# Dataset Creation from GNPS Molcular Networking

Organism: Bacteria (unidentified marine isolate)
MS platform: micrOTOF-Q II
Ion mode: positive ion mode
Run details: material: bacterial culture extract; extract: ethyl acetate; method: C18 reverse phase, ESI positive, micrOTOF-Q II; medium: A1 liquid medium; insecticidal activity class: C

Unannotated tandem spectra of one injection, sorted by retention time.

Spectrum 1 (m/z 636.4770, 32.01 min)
mz:117.0866 | rel_int:70
mz:133.0809 | rel_int:18
mz:262.1932 | rel_int:24
mz:283.2618 | rel_int:82
mz:291.2151 | rel_int:80
mz:311.2933 | rel_int:100
mz:349.2551 | rel_int:73
mz:407.2991 | rel_int:41
mz:465.3441 | rel_int:40
mz:634.4502 | rel_int:27

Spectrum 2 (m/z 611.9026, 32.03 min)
mz:133.0851 | rel_int:8
mz:309.2755 | rel_int:10
mz:310.2734 | rel_int:10
mz:311.2997 | rel_int:9
mz:315.2984 | rel_int:9
mz:357.3279 | rel_int:7
mz:371.2174 | rel_int:8
mz:415.2787 | rel_int:17
mz:609.3723 | rel_int:100
mz:610.3743 | rel_int:52

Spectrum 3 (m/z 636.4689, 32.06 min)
mz:109.0977 | rel_int:49
mz:111.1166 | rel_int:78
mz:117.0882 | rel_int:100
mz:133.0831 | rel_int:70
mz:283.2582 | rel_int:65
mz:291.2123 | rel_int:71
mz:311.2917 | rel_int:75
mz:339.3257 | rel_int:95
mz:349.2594 | rel_int:51
mz:383.3520 | rel_int:78

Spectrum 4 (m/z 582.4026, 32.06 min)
mz:117.0854 | rel_int:29
mz:133.0836 | rel_int:100
mz:265.1626 | rel_int:34
mz:309.1900 | rel_int:27
mz:313.3068 | rel_int:46
mz:314.3104 | rel_int:27
mz:353.2122 | rel_int:36
mz:357.3385 | rel_int:35
mz:377.2098 | rel_int:22
mz:397.2415 | rel_int:21

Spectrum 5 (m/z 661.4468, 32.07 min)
mz:133.0840 | rel_int:100
mz:265.1600 | rel_int:39
mz:309.1876 | rel_int:53
mz:339.3244 | rel_int:59
mz:383.3500 | rel_int:90
mz:397.2433 | rel_int:51
mz:650.4553 | rel_int:52
mz:658.4704 | rel_int:61
mz:658.9655 | rel_int:70
mz:659.4874 | rel_int:44

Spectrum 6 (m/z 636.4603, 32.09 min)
mz:111.1135 | rel_int:44
mz:117.0903 | rel_int:74
mz:133.0838 | rel_int:100
mz:265.1599 | rel_int:43
mz:291.2113 | rel_int:45
mz:309.1888 | rel_int:48
mz:339.3239 | rel_int:86
mz:383.3466 | rel_int:68
mz:627.9395 | rel_int:51
mz:628.4429 | rel_int:45

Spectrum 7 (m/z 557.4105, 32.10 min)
mz:117.0900 | rel_int:35
mz:133.0841 | rel_int:100
mz:291.2282 | rel_int:29
mz:309.1911 | rel_int:28
mz:313.3052 | rel_int:65
mz:353.2162 | rel_int:35
mz:357.3370 | rel_int:43
mz:547.3262 | rel_int:27
mz:554.5427 | rel_int:37
mz:555.5535 | rel_int:31

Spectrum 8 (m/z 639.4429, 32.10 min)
mz:95.0808 | rel_int:32
mz:97.0970 | rel_int:32
mz:111.1135 | rel_int:38
mz:117.0883 | rel_int:64
mz:133.0849 | rel_int:100
mz:309.1992 | rel_int:31
mz:339.3202 | rel_int:63
mz:383.3492 | rel_int:46
mz:628.4475 | rel_int:31
mz:636.9557 | rel_int:30

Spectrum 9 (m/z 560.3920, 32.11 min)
mz:117.0861 | rel_int:34
mz:133.0848 | rel_int:100
mz:283.1684 | rel_int:20
mz:291.2288 | rel_int:48
mz:309.1922 | rel_int:22
mz:313.3066 | rel_int:54
mz:314.3077 | rel_int:24
mz:353.2188 | rel_int:24
mz:357.3294 | rel_int:48
mz:397.2374 | rel_int:21

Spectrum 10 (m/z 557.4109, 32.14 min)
mz:117.0900 | rel_int:44
mz:133.0851 | rel_int:100
mz:291.2274 | rel_int:39
mz:309.1875 | rel_int:41
mz:313.3076 | rel_int:90
mz:314.3098 | rel_int:26
mz:353.2167 | rel_int:36
mz:357.3308 | rel_int:36
mz:547.3318 | rel_int:33
mz:554.5400 | rel_int:30

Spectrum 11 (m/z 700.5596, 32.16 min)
mz:97.0926 | rel_int:1
mz:265.1702 | rel_int:1
mz:289.2546 | rel_int:1
mz:301.2647 | rel_int:5
mz:302.2907 | rel_int:1
mz:309.1927 | rel_int:1
mz:495.3810 | rel_int:2
mz:496.3899 | rel_int:1
mz:698.5141 | rel_int:2
mz:700.5532 | rel_int:100

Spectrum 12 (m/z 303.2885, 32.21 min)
mz:91.0482 | rel_int:63
mz:113.0533 | rel_int:100
mz:187.1357 | rel_int:67
mz:269.2075 | rel_int:47
mz:284.1447 | rel_int:39
mz:285.2193 | rel_int:63

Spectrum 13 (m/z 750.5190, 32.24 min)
mz:121.0605 | rel_int:3
mz:283.2856 | rel_int:2
mz:291.2289 | rel_int:3
mz:335.2556 | rel_int:3
mz:337.1985 | rel_int:2
mz:355.2018 | rel_int:5
mz:481.3523 | rel_int:7
mz:747.5399 | rel_int:7
mz:748.5336 | rel_int:5
mz:750.5103 | rel_int:100

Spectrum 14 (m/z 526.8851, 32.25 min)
mz:133.0936 | rel_int:15
mz:261.2238 | rel_int:12
mz:315.2903 | rel_int:100
mz:316.2903 | rel_int:23
mz:327.2065 | rel_int:59
mz:507.4299 | rel_int:19
mz:508.4243 | rel_int:24
mz:523.5977 | rel_int:22
mz:524.5891 | rel_int:63
mz:525.3821 | rel_int:14

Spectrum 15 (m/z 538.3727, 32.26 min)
mz:133.0834 | rel_int:12
mz:283.1833 | rel_int:3
mz:284.3217 | rel_int:6
mz:296.3320 | rel_int:2
mz:298.3426 | rel_int:6
mz:309.1874 | rel_int:3
mz:313.3082 | rel_int:4
mz:314.3110 | rel_int:4
mz:327.1967 | rel_int:4
mz:536.6089 | rel_int:100

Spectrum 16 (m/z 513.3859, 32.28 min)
mz:133.0841 | rel_int:100
mz:265.1672 | rel_int:24
mz:283.1766 | rel_int:21
mz:309.1891 | rel_int:20
mz:313.3125 | rel_int:38
mz:327.1959 | rel_int:20
mz:371.2357 | rel_int:18
mz:459.2825 | rel_int:23
mz:471.1039 | rel_int:20
mz:503.3001 | rel_int:30

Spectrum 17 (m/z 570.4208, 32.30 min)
mz:111.1145 | rel_int:33
mz:133.0839 | rel_int:100
mz:309.1850 | rel_int:33
mz:339.3251 | rel_int:48
mz:353.2128 | rel_int:48
mz:371.2259 | rel_int:43
mz:383.3549 | rel_int:38
mz:397.2443 | rel_int:35
mz:503.3100 | rel_int:30
mz:547.3386 | rel_int:27

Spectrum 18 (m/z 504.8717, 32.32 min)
mz:105.0690 | rel_int:22
mz:107.0931 | rel_int:19
mz:116.0509 | rel_int:21
mz:117.0653 | rel_int:22
mz:264.0704 | rel_int:19
mz:297.2445 | rel_int:20
mz:307.1912 | rel_int:21
mz:368.2815 | rel_int:25
mz:485.3783 | rel_int:23
mz:502.4356 | rel_int:100

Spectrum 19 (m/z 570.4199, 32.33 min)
mz:97.0984 | rel_int:60
mz:111.1143 | rel_int:68
mz:133.0834 | rel_int:100
mz:265.1581 | rel_int:58
mz:309.1901 | rel_int:70
mz:339.3253 | rel_int:92
mz:353.2223 | rel_int:50
mz:383.3416 | rel_int:58
mz:397.2496 | rel_int:62
mz:547.3311 | rel_int:77

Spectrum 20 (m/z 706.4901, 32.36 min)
mz:291.2315 | rel_int:8
mz:292.2447 | rel_int:2
mz:293.1695 | rel_int:6
mz:311.1840 | rel_int:15
mz:331.2581 | rel_int:3
mz:437.3237 | rel_int:8
mz:495.3518 | rel_int:2
mz:703.5172 | rel_int:9
mz:704.5126 | rel_int:8
mz:706.4853 | rel_int:100

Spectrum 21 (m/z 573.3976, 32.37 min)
mz:95.0840 | rel_int:64
mz:111.1177 | rel_int:51
mz:133.0818 | rel_int:100
mz:309.1842 | rel_int:59
mz:339.3207 | rel_int:39
mz:371.2256 | rel_int:59
mz:397.2557 | rel_int:43
mz:429.2555 | rel_int:41
mz:570.4732 | rel_int:43
mz:571.4028 | rel_int:49

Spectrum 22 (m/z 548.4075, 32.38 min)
mz:95.0820 | rel_int:75
mz:133.0851 | rel_int:99
mz:283.1674 | rel_int:78
mz:298.3414 | rel_int:86
mz:309.1833 | rel_int:47
mz:353.2107 | rel_int:92
mz:397.2381 | rel_int:100
mz:406.7487 | rel_int:52
mz:415.2501 | rel_int:62
mz:503.3017 | rel_int:91

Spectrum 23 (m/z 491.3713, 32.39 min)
mz:133.0810 | rel_int:100
mz:134.0935 | rel_int:49
mz:135.1133 | rel_int:41
mz:307.1685 | rel_int:45
mz:311.2798 | rel_int:45
mz:313.2972 | rel_int:39
mz:314.3019 | rel_int:49
mz:362.2041 | rel_int:58
mz:415.2552 | rel_int:77
mz:489.3860 | rel_int:78

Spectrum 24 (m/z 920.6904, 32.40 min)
mz:105.0662 | rel_int:21
mz:117.0803 | rel_int:36
mz:126.1376 | rel_int:30
mz:133.0866 | rel_int:59
mz:313.3022 | rel_int:37
mz:372.2209 | rel_int:23
mz:538.3304 | rel_int:22
mz:575.3840 | rel_int:22
mz:579.5035 | rel_int:32
mz:905.6475 | rel_int:100

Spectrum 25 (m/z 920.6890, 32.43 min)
mz:134.0929 | rel_int:27
mz:342.7553 | rel_int:24
mz:354.2445 | rel_int:32
mz:357.3239 | rel_int:47
mz:368.7383 | rel_int:27
mz:487.3071 | rel_int:35
mz:904.6808 | rel_int:52
mz:905.6660 | rel_int:100
mz:906.6282 | rel_int:52
mz:907.6750 | rel_int:27

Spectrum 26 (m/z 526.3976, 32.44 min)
mz:97.0941 | rel_int:14
mz:133.0826 | rel_int:16
mz:285.2758 | rel_int:26
mz:327.1970 | rel_int:45
mz:507.4213 | rel_int:23
mz:508.4279 | rel_int:20
mz:509.4004 | rel_int:15
mz:523.5971 | rel_int:100
mz:524.4280 | rel_int:14
mz:524.6069 | rel_int:29

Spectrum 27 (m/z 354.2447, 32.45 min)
mz:97.0048 | rel_int:1
mz:98.0122 | rel_int:2
mz:99.0234 | rel_int:5
mz:113.0283 | rel_int:1
mz:126.0326 | rel_int:17
mz:127.0328 | rel_int:3
mz:158.9665 | rel_int:1
mz:297.2277 | rel_int:1
mz:352.2514 | rel_int:2
mz:354.2432 | rel_int:100

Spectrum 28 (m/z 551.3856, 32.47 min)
mz:97.0955 | rel_int:16
mz:276.1619 | rel_int:14
mz:297.2815 | rel_int:43
mz:298.3421 | rel_int:100
mz:299.3484 | rel_int:27
mz:383.3487 | rel_int:15
mz:536.4534 | rel_int:14
mz:547.3472 | rel_int:23
mz:548.5858 | rel_int:23
mz:549.3845 | rel_int:22

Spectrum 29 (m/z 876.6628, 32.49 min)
mz:133.0855 | rel_int:27
mz:358.3416 | rel_int:11
mz:471.0964 | rel_int:100
mz:472.1006 | rel_int:21
mz:473.1003 | rel_int:31
mz:485.2912 | rel_int:13
mz:860.6361 | rel_int:85
mz:861.6441 | rel_int:70
mz:862.6494 | rel_int:16
mz:876.6519 | rel_int:29

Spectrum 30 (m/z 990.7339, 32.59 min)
mz:109.1084 | rel_int:10
mz:113.0549 | rel_int:5
mz:133.0896 | rel_int:6
mz:383.3491 | rel_int:6
mz:582.2830 | rel_int:12
mz:583.2802 | rel_int:12
mz:596.3148 | rel_int:12
mz:597.3126 | rel_int:7
mz:973.6797 | rel_int:6
mz:990.7248 | rel_int:100

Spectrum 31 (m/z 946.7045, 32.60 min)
mz:109.1004 | rel_int:28
mz:111.1107 | rel_int:26
mz:112.1259 | rel_int:28
mz:124.1188 | rel_int:21
mz:134.0793 | rel_int:22
mz:309.1808 | rel_int:33
mz:453.1621 | rel_int:19
mz:930.6769 | rel_int:62
mz:931.6691 | rel_int:46
mz:946.6929 | rel_int:100

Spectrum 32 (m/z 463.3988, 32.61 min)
mz:95.0769 | rel_int:24
mz:105.0656 | rel_int:24
mz:115.0654 | rel_int:24
mz:129.0912 | rel_int:100
mz:263.1663 | rel_int:25
mz:265.1522 | rel_int:26
mz:297.2803 | rel_int:37
mz:364.0440 | rel_int:26
mz:448.3870 | rel_int:51
mz:461.3499 | rel_int:25

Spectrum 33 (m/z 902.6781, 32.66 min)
mz:110.1007 | rel_int:70
mz:133.0796 | rel_int:70
mz:338.2512 | rel_int:69
mz:341.3238 | rel_int:76
mz:405.3318 | rel_int:73
mz:500.3339 | rel_int:100
mz:886.6354 | rel_int:81
mz:886.9416 | rel_int:76
mz:887.6600 | rel_int:82
mz:888.6560 | rel_int:98

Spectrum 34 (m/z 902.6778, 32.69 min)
mz:111.1124 | rel_int:25
mz:183.9573 | rel_int:24
mz:253.2077 | rel_int:31
mz:265.1508 | rel_int:26
mz:534.4456 | rel_int:25
mz:579.4470 | rel_int:26
mz:637.3716 | rel_int:25
mz:685.4535 | rel_int:35
mz:842.6301 | rel_int:27
mz:887.6288 | rel_int:100

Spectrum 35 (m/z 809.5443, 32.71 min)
mz:101.0669 | rel_int:86
mz:311.3332 | rel_int:68
mz:329.2685 | rel_int:44
mz:414.2391 | rel_int:41
mz:503.5532 | rel_int:47
mz:606.3945 | rel_int:47
mz:690.4612 | rel_int:42
mz:713.4677 | rel_int:100
mz:714.4556 | rel_int:78
mz:794.6869 | rel_int:50

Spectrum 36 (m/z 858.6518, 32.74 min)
mz:95.0782 | rel_int:14
mz:133.0816 | rel_int:30
mz:339.3210 | rel_int:25
mz:384.3470 | rel_int:12
mz:592.3639 | rel_int:14
mz:841.5986 | rel_int:18
mz:842.6338 | rel_int:91
mz:843.6345 | rel_int:42
mz:844.6132 | rel_int:11
mz:858.6411 | rel_int:100

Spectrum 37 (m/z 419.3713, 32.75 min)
mz:95.0862 | rel_int:55
mz:103.0780 | rel_int:68
mz:181.0951 | rel_int:50
mz:277.2041 | rel_int:59
mz:295.2264 | rel_int:54
mz:296.2482 | rel_int:71
mz:308.2383 | rel_int:50
mz:315.2935 | rel_int:98
mz:365.3036 | rel_int:56
mz:366.3074 | rel_int:100

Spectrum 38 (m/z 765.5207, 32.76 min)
mz:119.0827 | rel_int:3
mz:276.1674 | rel_int:2
mz:291.2266 | rel_int:3
mz:312.1789 | rel_int:3
mz:338.2234 | rel_int:2
mz:355.2071 | rel_int:3
mz:482.2682 | rel_int:2
mz:731.6963 | rel_int:3
mz:763.5476 | rel_int:8
mz:765.5146 | rel_int:100

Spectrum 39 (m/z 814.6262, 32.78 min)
mz:309.1959 | rel_int:3
mz:353.2233 | rel_int:4
mz:383.3497 | rel_int:5
mz:384.3456 | rel_int:4
mz:548.3310 | rel_int:4
mz:797.6026 | rel_int:14
mz:798.5914 | rel_int:24
mz:799.5950 | rel_int:8
mz:800.5890 | rel_int:6
mz:814.6184 | rel_int:100

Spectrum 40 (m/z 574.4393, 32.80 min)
mz:167.0584 | rel_int:2
mz:305.2582 | rel_int:3
mz:307.1924 | rel_int:4
mz:355.1943 | rel_int:3
mz:373.2207 | rel_int:4
mz:516.2998 | rel_int:3
mz:568.0511 | rel_int:3
mz:571.4620 | rel_int:5
mz:572.4941 | rel_int:5
mz:574.4362 | rel_int:100

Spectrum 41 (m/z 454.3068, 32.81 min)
mz:109.0990 | rel_int:4
mz:128.0571 | rel_int:4
mz:130.0580 | rel_int:4
mz:325.2235 | rel_int:3
mz:355.2106 | rel_int:3
mz:391.3569 | rel_int:3
mz:435.3641 | rel_int:6
mz:436.3138 | rel_int:3
mz:452.4229 | rel_int:17
mz:454.3136 | rel_int:100

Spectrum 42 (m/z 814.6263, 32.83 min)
mz:109.0987 | rel_int:3
mz:133.0799 | rel_int:3
mz:339.3212 | rel_int:4
mz:353.2217 | rel_int:3
mz:383.3443 | rel_int:5
mz:547.3278 | rel_int:4
mz:797.5974 | rel_int:21
mz:798.5919 | rel_int:30
mz:799.6005 | rel_int:12
mz:814.6193 | rel_int:100

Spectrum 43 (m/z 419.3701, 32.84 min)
mz:107.0824 | rel_int:30
mz:125.0098 | rel_int:36
mz:129.1009 | rel_int:100
mz:277.2184 | rel_int:70
mz:278.2227 | rel_int:66
mz:296.2179 | rel_int:30
mz:342.1962 | rel_int:46
mz:361.3360 | rel_int:38
mz:365.3088 | rel_int:60
mz:383.3033 | rel_int:34

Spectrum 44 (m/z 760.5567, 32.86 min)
mz:105.0638 | rel_int:3
mz:143.1048 | rel_int:3
mz:291.2216 | rel_int:5
mz:301.2704 | rel_int:2
mz:317.2291 | rel_int:2
mz:361.2477 | rel_int:2
mz:525.3984 | rel_int:3
mz:756.5308 | rel_int:2
mz:758.5925 | rel_int:33
mz:760.5563 | rel_int:100

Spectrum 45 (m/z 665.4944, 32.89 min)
mz:117.0912 | rel_int:10
mz:283.3083 | rel_int:7
mz:291.2225 | rel_int:8
mz:341.3326 | rel_int:10
mz:349.2581 | rel_int:17
mz:407.3019 | rel_int:16
mz:465.3315 | rel_int:11
mz:649.5623 | rel_int:10
mz:662.4841 | rel_int:100
mz:663.4897 | rel_int:80

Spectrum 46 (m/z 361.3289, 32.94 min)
mz:103.0707 | rel_int:15
mz:111.0481 | rel_int:61
mz:240.9308 | rel_int:30
mz:265.0609 | rel_int:52
mz:318.1270 | rel_int:100
mz:344.2219 | rel_int:41
mz:359.2350 | rel_int:95

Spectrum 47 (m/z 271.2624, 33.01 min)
mz:82.9709 | rel_int:78
mz:182.8910 | rel_int:46
mz:236.5174 | rel_int:100

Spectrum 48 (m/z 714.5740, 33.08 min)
mz:301.2722 | rel_int:5
mz:355.2104 | rel_int:1
mz:437.3239 | rel_int:1
mz:451.3690 | rel_int:1
mz:481.3527 | rel_int:1
mz:492.3912 | rel_int:1
mz:697.5318 | rel_int:2
mz:698.5524 | rel_int:2
mz:712.4971 | rel_int:1
mz:714.5708 | rel_int:100

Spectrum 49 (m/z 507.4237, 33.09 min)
mz:101.0640 | rel_int:53
mz:135.1096 | rel_int:54
mz:145.0936 | rel_int:51
mz:277.1859 | rel_int:60
mz:369.2430 | rel_int:54
mz:423.2899 | rel_int:56
mz:445.3284 | rel_int:48
mz:472.2748 | rel_int:53
mz:505.3444 | rel_int:48
mz:505.4488 | rel_int:100

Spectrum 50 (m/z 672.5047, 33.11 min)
mz:143.1099 | rel_int:2
mz:291.2302 | rel_int:5
mz:311.1790 | rel_int:3
mz:323.2108 | rel_int:2
mz:329.2934 | rel_int:2
mz:349.2787 | rel_int:2
mz:437.3346 | rel_int:3
mz:655.4817 | rel_int:3
mz:670.5405 | rel_int:4
mz:672.5005 | rel_int:100

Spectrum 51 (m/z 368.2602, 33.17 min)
mz:97.0045 | rel_int:1
mz:99.0245 | rel_int:2
mz:113.0275 | rel_int:1
mz:126.0351 | rel_int:18
mz:127.0352 | rel_int:2
mz:366.2752 | rel_int:2
mz:366.7416 | rel_int:1
mz:368.2601 | rel_int:100

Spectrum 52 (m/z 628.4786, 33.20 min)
mz:101.0547 | rel_int:100
mz:171.1276 | rel_int:22
mz:285.2723 | rel_int:54
mz:291.2256 | rel_int:20
mz:329.2961 | rel_int:68
mz:404.1199 | rel_int:42
mz:435.3625 | rel_int:24
mz:609.4670 | rel_int:32
mz:611.4609 | rel_int:28
mz:626.5234 | rel_int:35

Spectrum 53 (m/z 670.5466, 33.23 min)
mz:143.1061 | rel_int:3
mz:291.2236 | rel_int:4
mz:301.2730 | rel_int:10
mz:302.2820 | rel_int:2
mz:311.1859 | rel_int:6
mz:389.3020 | rel_int:3
mz:407.3407 | rel_int:4
mz:653.5292 | rel_int:3
mz:668.5174 | rel_int:2
mz:670.5447 | rel_int:100

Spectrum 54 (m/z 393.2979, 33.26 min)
mz:111.1078 | rel_int:52
mz:119.0789 | rel_int:46
mz:127.1660 | rel_int:58
mz:133.0824 | rel_int:58
mz:197.0376 | rel_int:53
mz:299.2817 | rel_int:58
mz:375.3505 | rel_int:100
mz:376.4660 | rel_int:46
mz:377.1827 | rel_int:47
mz:377.3205 | rel_int:59

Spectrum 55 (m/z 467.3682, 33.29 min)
mz:108.0802 | rel_int:1
mz:109.0206 | rel_int:2
mz:258.0357 | rel_int:2
mz:283.1880 | rel_int:1
mz:342.3153 | rel_int:1
mz:352.2866 | rel_int:2
mz:447.4038 | rel_int:2
mz:462.9524 | rel_int:1
mz:465.3864 | rel_int:4
mz:467.3691 | rel_int:100

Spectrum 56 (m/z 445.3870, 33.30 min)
mz:71.8859 | rel_int:15
mz:120.0761 | rel_int:19
mz:265.1925 | rel_int:15
mz:274.0997 | rel_int:12
mz:287.1170 | rel_int:11
mz:297.2195 | rel_int:10
mz:334.2462 | rel_int:11
mz:358.3027 | rel_int:12
mz:429.3679 | rel_int:10
mz:443.3330 | rel_int:100

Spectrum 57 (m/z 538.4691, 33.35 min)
mz:271.2583 | rel_int:18
mz:285.2768 | rel_int:33
mz:327.2003 | rel_int:22
mz:329.2990 | rel_int:100
mz:330.3030 | rel_int:24
mz:445.3711 | rel_int:17
mz:521.4415 | rel_int:50
mz:523.4099 | rel_int:22
mz:535.4923 | rel_int:34
mz:536.5891 | rel_int:70

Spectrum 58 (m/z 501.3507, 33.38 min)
mz:101.0571 | rel_int:2
mz:103.1206 | rel_int:2
mz:107.0839 | rel_int:2
mz:417.2603 | rel_int:2
mz:459.2755 | rel_int:2
mz:466.3879 | rel_int:2
mz:473.3613 | rel_int:2
mz:498.4181 | rel_int:2
mz:499.3911 | rel_int:17
mz:501.3541 | rel_int:100

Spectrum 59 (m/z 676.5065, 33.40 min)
mz:133.0861 | rel_int:37
mz:311.2818 | rel_int:67
mz:312.1926 | rel_int:46
mz:312.3157 | rel_int:40
mz:482.3589 | rel_int:40
mz:517.3466 | rel_int:39
mz:658.6287 | rel_int:37
mz:660.4427 | rel_int:42
mz:673.5093 | rel_int:56
mz:674.5193 | rel_int:100

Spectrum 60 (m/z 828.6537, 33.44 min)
mz:109.0961 | rel_int:15
mz:114.0523 | rel_int:13
mz:283.2716 | rel_int:100
mz:284.2602 | rel_int:49
mz:291.2471 | rel_int:13
mz:402.7277 | rel_int:15
mz:695.4359 | rel_int:13
mz:742.5691 | rel_int:13
mz:815.5981 | rel_int:17
mz:828.6649 | rel_int:48

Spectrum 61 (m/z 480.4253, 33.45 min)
mz:117.0878 | rel_int:15
mz:285.2745 | rel_int:37
mz:311.2967 | rel_int:14
mz:315.2866 | rel_int:100
mz:316.2903 | rel_int:12
mz:329.3071 | rel_int:16
mz:463.3893 | rel_int:16
mz:464.4030 | rel_int:14
mz:478.4465 | rel_int:19
mz:480.4262 | rel_int:59

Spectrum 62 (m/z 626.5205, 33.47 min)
mz:131.1042 | rel_int:2
mz:258.2473 | rel_int:2
mz:299.2992 | rel_int:4
mz:301.2654 | rel_int:15
mz:345.3069 | rel_int:2
mz:363.3083 | rel_int:4
mz:403.3375 | rel_int:6
mz:404.3280 | rel_int:2
mz:624.6144 | rel_int:4
mz:626.5184 | rel_int:100

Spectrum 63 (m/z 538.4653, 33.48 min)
mz:171.1387 | rel_int:15
mz:271.2601 | rel_int:40
mz:285.2805 | rel_int:55
mz:327.1967 | rel_int:45
mz:329.3033 | rel_int:100
mz:330.3035 | rel_int:45
mz:387.3529 | rel_int:20
mz:521.4407 | rel_int:60
mz:522.4481 | rel_int:22
mz:536.6008 | rel_int:56

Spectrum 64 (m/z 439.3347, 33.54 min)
mz:97.0807 | rel_int:2
mz:105.0690 | rel_int:2
mz:305.1595 | rel_int:2
mz:315.0458 | rel_int:3
mz:353.2639 | rel_int:3
mz:387.3004 | rel_int:3
mz:404.3391 | rel_int:2
mz:421.3450 | rel_int:7
mz:437.3091 | rel_int:8
mz:439.3340 | rel_int:100

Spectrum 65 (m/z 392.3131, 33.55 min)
mz:108.0469 | rel_int:100
mz:109.0454 | rel_int:8
mz:121.0209 | rel_int:9
mz:126.0466 | rel_int:7
mz:145.0909 | rel_int:10
mz:149.0257 | rel_int:6
mz:319.0768 | rel_int:7
mz:326.2413 | rel_int:8
mz:374.3052 | rel_int:7
mz:390.3466 | rel_int:6

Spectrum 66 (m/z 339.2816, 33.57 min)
mz:131.0405 | rel_int:2
mz:158.8471 | rel_int:1
mz:256.2624 | rel_int:2
mz:267.1562 | rel_int:2
mz:284.2981 | rel_int:3
mz:317.0425 | rel_int:1
mz:319.2104 | rel_int:2
mz:337.7556 | rel_int:1
mz:339.2819 | rel_int:100

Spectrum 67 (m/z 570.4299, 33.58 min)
mz:313.2993 | rel_int:35
mz:327.1996 | rel_int:83
mz:357.3443 | rel_int:36
mz:371.2150 | rel_int:58
mz:407.2777 | rel_int:31
mz:551.4409 | rel_int:92
mz:552.4380 | rel_int:38
mz:553.4240 | rel_int:46
mz:568.5731 | rel_int:68
mz:570.4357 | rel_int:100

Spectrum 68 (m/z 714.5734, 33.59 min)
mz:95.0798 | rel_int:2
mz:117.0919 | rel_int:2
mz:285.2714 | rel_int:3
mz:298.3347 | rel_int:2
mz:329.3011 | rel_int:6
mz:407.2943 | rel_int:2
mz:415.2538 | rel_int:2
mz:697.7172 | rel_int:2
mz:712.5432 | rel_int:6
mz:714.5649 | rel_int:100

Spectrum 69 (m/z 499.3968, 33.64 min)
mz:304.2057 | rel_int:2
mz:327.3293 | rel_int:2
mz:397.1594 | rel_int:2
mz:458.1217 | rel_int:2
mz:473.1405 | rel_int:2
mz:482.0459 | rel_int:2
mz:496.5353 | rel_int:3
mz:497.3794 | rel_int:6
mz:497.7633 | rel_int:2
mz:499.3911 | rel_int:100

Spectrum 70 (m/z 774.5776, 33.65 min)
mz:149.1035 | rel_int:9
mz:157.1456 | rel_int:7
mz:336.7506 | rel_int:8
mz:353.2249 | rel_int:9
mz:371.0843 | rel_int:11
mz:382.2646 | rel_int:7
mz:417.2459 | rel_int:8
mz:418.8056 | rel_int:7
mz:707.4441 | rel_int:7
mz:774.5718 | rel_int:100

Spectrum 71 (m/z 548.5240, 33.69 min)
mz:95.0805 | rel_int:2
mz:130.1576 | rel_int:31
mz:296.3296 | rel_int:9
mz:298.3437 | rel_int:100
mz:299.3464 | rel_int:8
mz:439.7541 | rel_int:2
mz:529.3775 | rel_int:3
mz:545.3975 | rel_int:3
mz:546.3762 | rel_int:6
mz:546.5107 | rel_int:4

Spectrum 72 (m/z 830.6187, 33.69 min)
mz:157.1224 | rel_int:43
mz:284.2724 | rel_int:63
mz:371.1039 | rel_int:57
mz:401.8295 | rel_int:46
mz:411.3561 | rel_int:39
mz:412.3518 | rel_int:44
mz:529.1665 | rel_int:43
mz:712.1653 | rel_int:40
mz:779.5383 | rel_int:42
mz:830.6246 | rel_int:100

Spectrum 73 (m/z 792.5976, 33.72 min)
mz:91.0465 | rel_int:12
mz:115.0803 | rel_int:14
mz:130.1551 | rel_int:100
mz:295.2642 | rel_int:9
mz:343.2324 | rel_int:9
mz:399.4057 | rel_int:7
mz:463.2363 | rel_int:7
mz:495.2481 | rel_int:7
mz:579.3644 | rel_int:8
mz:724.4121 | rel_int:8

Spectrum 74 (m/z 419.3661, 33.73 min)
mz:115.0762 | rel_int:86
mz:273.1389 | rel_int:63
mz:277.2117 | rel_int:64
mz:279.2302 | rel_int:64
mz:296.2328 | rel_int:95
mz:303.1794 | rel_int:100
mz:338.1654 | rel_int:77
mz:374.3448 | rel_int:71
mz:378.2246 | rel_int:57
mz:417.1934 | rel_int:63

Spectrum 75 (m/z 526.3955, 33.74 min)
mz:91.0499 | rel_int:39
mz:283.1705 | rel_int:26
mz:327.2061 | rel_int:20
mz:391.3375 | rel_int:52
mz:392.3371 | rel_int:23
mz:507.4017 | rel_int:30
mz:523.5967 | rel_int:100
mz:524.3787 | rel_int:25
mz:524.5119 | rel_int:50
mz:524.5808 | rel_int:40

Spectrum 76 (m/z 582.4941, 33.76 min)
mz:97.0989 | rel_int:3
mz:117.0946 | rel_int:2
mz:301.2690 | rel_int:48
mz:302.2724 | rel_int:11
mz:319.2993 | rel_int:3
mz:359.3163 | rel_int:8
mz:360.3156 | rel_int:4
mz:371.2188 | rel_int:4
mz:580.5795 | rel_int:4
mz:582.4944 | rel_int:100

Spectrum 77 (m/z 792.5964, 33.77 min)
mz:91.0524 | rel_int:4
mz:130.1579 | rel_int:100
mz:131.1574 | rel_int:9
mz:266.1759 | rel_int:2
mz:311.3019 | rel_int:3
mz:331.1658 | rel_int:2
mz:333.2601 | rel_int:3
mz:373.1640 | rel_int:2
mz:665.4539 | rel_int:4
mz:681.3474 | rel_int:2

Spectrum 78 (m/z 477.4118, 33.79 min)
mz:97.0893 | rel_int:14
mz:284.2441 | rel_int:25
mz:285.2746 | rel_int:22
mz:322.2477 | rel_int:16
mz:323.2557 | rel_int:14
mz:326.1901 | rel_int:16
mz:418.3269 | rel_int:18
mz:435.2304 | rel_int:17
mz:475.3918 | rel_int:25
mz:477.4184 | rel_int:100

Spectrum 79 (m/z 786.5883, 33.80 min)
mz:124.0952 | rel_int:17
mz:126.0909 | rel_int:16
mz:283.2541 | rel_int:14
mz:284.2518 | rel_int:22
mz:311.2692 | rel_int:14
mz:367.1970 | rel_int:21
mz:539.9015 | rel_int:14
mz:771.5927 | rel_int:22
mz:773.5833 | rel_int:32
mz:786.5986 | rel_int:100

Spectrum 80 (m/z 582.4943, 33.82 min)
mz:131.1058 | rel_int:2
mz:257.2368 | rel_int:2
mz:301.2706 | rel_int:52
mz:302.2769 | rel_int:6
mz:319.2809 | rel_int:3
mz:320.2825 | rel_int:2
mz:359.3134 | rel_int:12
mz:360.3236 | rel_int:3
mz:417.3581 | rel_int:2
mz:582.4911 | rel_int:100

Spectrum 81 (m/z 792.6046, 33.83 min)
mz:101.0649 | rel_int:3
mz:130.1573 | rel_int:100
mz:131.1607 | rel_int:9
mz:439.1889 | rel_int:2
mz:497.2625 | rel_int:3
mz:792.5971 | rel_int:12

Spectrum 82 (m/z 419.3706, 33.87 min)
mz:179.1249 | rel_int:100
mz:220.0559 | rel_int:29
mz:266.1944 | rel_int:27
mz:277.2116 | rel_int:28
mz:296.2496 | rel_int:26
mz:305.2427 | rel_int:39
mz:321.1343 | rel_int:35
mz:334.2525 | rel_int:33
mz:365.3067 | rel_int:28
mz:392.3221 | rel_int:34

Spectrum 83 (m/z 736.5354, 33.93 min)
mz:355.2029 | rel_int:12
mz:439.1970 | rel_int:31
mz:495.2509 | rel_int:31
mz:496.2655 | rel_int:21
mz:608.4003 | rel_int:17
mz:663.4492 | rel_int:66
mz:664.4521 | rel_int:63
mz:733.5359 | rel_int:25
mz:734.5364 | rel_int:21
mz:736.5333 | rel_int:100

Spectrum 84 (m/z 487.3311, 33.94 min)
mz:90.0575 | rel_int:10
mz:119.0839 | rel_int:9
mz:346.2411 | rel_int:8
mz:354.0378 | rel_int:7
mz:375.2835 | rel_int:7
mz:429.3518 | rel_int:8
mz:436.2950 | rel_int:8
mz:465.8394 | rel_int:9
mz:471.2973 | rel_int:8
mz:485.3809 | rel_int:100

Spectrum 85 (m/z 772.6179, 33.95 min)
mz:110.0639 | rel_int:99
mz:111.1021 | rel_int:55
mz:291.7138 | rel_int:73
mz:295.2244 | rel_int:57
mz:366.2610 | rel_int:64
mz:388.1326 | rel_int:55
mz:664.4487 | rel_int:54
mz:755.5764 | rel_int:100
mz:756.5878 | rel_int:83
mz:765.7972 | rel_int:63

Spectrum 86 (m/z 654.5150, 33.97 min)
mz:101.0568 | rel_int:7
mz:283.1723 | rel_int:5
mz:309.2805 | rel_int:7
mz:311.2827 | rel_int:6
mz:313.3082 | rel_int:8
mz:413.2257 | rel_int:4
mz:515.3295 | rel_int:4
mz:639.4821 | rel_int:10
mz:652.4681 | rel_int:4
mz:654.5099 | rel_int:100

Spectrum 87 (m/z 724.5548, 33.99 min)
mz:383.1407 | rel_int:14
mz:439.2007 | rel_int:24
mz:495.2584 | rel_int:17
mz:496.2702 | rel_int:11
mz:607.3858 | rel_int:10
mz:663.4507 | rel_int:52
mz:664.4481 | rel_int:28
mz:685.4318 | rel_int:100
mz:686.4374 | rel_int:46
mz:724.5545 | rel_int:19

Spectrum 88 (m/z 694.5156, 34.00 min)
mz:291.2096 | rel_int:77
mz:349.2538 | rel_int:64
mz:350.2543 | rel_int:49
mz:407.2838 | rel_int:51
mz:429.2706 | rel_int:50
mz:663.4523 | rel_int:97
mz:679.4729 | rel_int:64
mz:691.4857 | rel_int:67
mz:692.4883 | rel_int:100
mz:694.5076 | rel_int:50

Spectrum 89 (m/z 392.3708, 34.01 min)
mz:92.0743 | rel_int:19
mz:107.0645 | rel_int:17
mz:111.1246 | rel_int:34
mz:126.0987 | rel_int:17
mz:285.2797 | rel_int:100
mz:286.2745 | rel_int:28
mz:343.3111 | rel_int:38
mz:344.3294 | rel_int:17
mz:389.2838 | rel_int:18
mz:392.3708 | rel_int:19

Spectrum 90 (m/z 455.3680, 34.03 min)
mz:97.0746 | rel_int:1
mz:269.1463 | rel_int:2
mz:274.3384 | rel_int:1
mz:291.2471 | rel_int:1
mz:303.1799 | rel_int:1
mz:414.1408 | rel_int:1
mz:429.2603 | rel_int:1
mz:436.4001 | rel_int:1
mz:453.3524 | rel_int:18
mz:455.3642 | rel_int:100

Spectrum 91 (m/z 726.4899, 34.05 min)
mz:440.2110 | rel_int:4
mz:495.2578 | rel_int:3
mz:496.2740 | rel_int:4
mz:664.4551 | rel_int:9
mz:665.4568 | rel_int:6
mz:685.4312 | rel_int:100
mz:686.4351 | rel_int:47
mz:687.4324 | rel_int:13
mz:723.5043 | rel_int:3
mz:724.5590 | rel_int:5

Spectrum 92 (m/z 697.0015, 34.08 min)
mz:117.0849 | rel_int:69
mz:291.2189 | rel_int:100
mz:307.2520 | rel_int:59
mz:309.2766 | rel_int:63
mz:313.1965 | rel_int:61
mz:331.2203 | rel_int:60
mz:349.2581 | rel_int:60
mz:371.2268 | rel_int:92
mz:683.5300 | rel_int:68
mz:694.5457 | rel_int:93

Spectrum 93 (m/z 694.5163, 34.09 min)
mz:117.0887 | rel_int:100
mz:130.1622 | rel_int:87
mz:255.1596 | rel_int:43
mz:309.2785 | rel_int:70
mz:313.1937 | rel_int:54
mz:349.2586 | rel_int:41
mz:407.3044 | rel_int:57
mz:447.2930 | rel_int:70
mz:663.4548 | rel_int:56
mz:692.4843 | rel_int:62

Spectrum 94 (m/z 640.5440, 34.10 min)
mz:283.2678 | rel_int:28
mz:285.2823 | rel_int:42
mz:287.1912 | rel_int:16
mz:329.3037 | rel_int:17
mz:371.2309 | rel_int:17
mz:623.5128 | rel_int:52
mz:624.5049 | rel_int:21
mz:637.4550 | rel_int:16
mz:638.5557 | rel_int:19
mz:640.5410 | rel_int:100

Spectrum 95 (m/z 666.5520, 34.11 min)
mz:289.2301 | rel_int:34
mz:383.1420 | rel_int:37
mz:384.1415 | rel_int:28
mz:439.1975 | rel_int:36
mz:551.3278 | rel_int:32
mz:552.3203 | rel_int:28
mz:607.3856 | rel_int:100
mz:608.3909 | rel_int:46
mz:663.4612 | rel_int:77
mz:664.4614 | rel_int:84

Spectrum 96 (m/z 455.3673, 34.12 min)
mz:262.1372 | rel_int:1
mz:299.1992 | rel_int:1
mz:300.2539 | rel_int:1
mz:310.3034 | rel_int:1
mz:313.2456 | rel_int:1
mz:353.3000 | rel_int:1
mz:411.2733 | rel_int:1
mz:437.4178 | rel_int:1
mz:453.3535 | rel_int:14
mz:455.3682 | rel_int:100

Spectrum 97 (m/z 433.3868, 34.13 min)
mz:116.0535 | rel_int:49
mz:266.1820 | rel_int:65
mz:283.2466 | rel_int:55
mz:289.3311 | rel_int:50
mz:308.2276 | rel_int:66
mz:363.3101 | rel_int:54
mz:377.2159 | rel_int:50
mz:388.3284 | rel_int:57
mz:415.2580 | rel_int:100
mz:431.3442 | rel_int:74

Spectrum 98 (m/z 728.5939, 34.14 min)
mz:293.2166 | rel_int:3
mz:301.2686 | rel_int:7
mz:341.3391 | rel_int:3
mz:685.4335 | rel_int:74
mz:686.4331 | rel_int:38
mz:687.4408 | rel_int:5
mz:688.4311 | rel_int:2
mz:711.5503 | rel_int:6
mz:726.4612 | rel_int:7
mz:728.5857 | rel_int:100

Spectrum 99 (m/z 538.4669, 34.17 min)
mz:257.2386 | rel_int:4
mz:315.2863 | rel_int:76
mz:316.2962 | rel_int:16
mz:327.1982 | rel_int:7
mz:333.2946 | rel_int:4
mz:373.3270 | rel_int:10
mz:374.3316 | rel_int:5
mz:536.5051 | rel_int:5
mz:536.5959 | rel_int:6
mz:538.4665 | rel_int:100

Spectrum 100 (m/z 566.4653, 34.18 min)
mz:133.0863 | rel_int:8
mz:144.0803 | rel_int:7
mz:302.1935 | rel_int:8
mz:313.3002 | rel_int:28
mz:314.3081 | rel_int:14
mz:325.1709 | rel_int:13
mz:549.4460 | rel_int:12
mz:551.4439 | rel_int:22
mz:564.6328 | rel_int:61
mz:566.4656 | rel_int:100
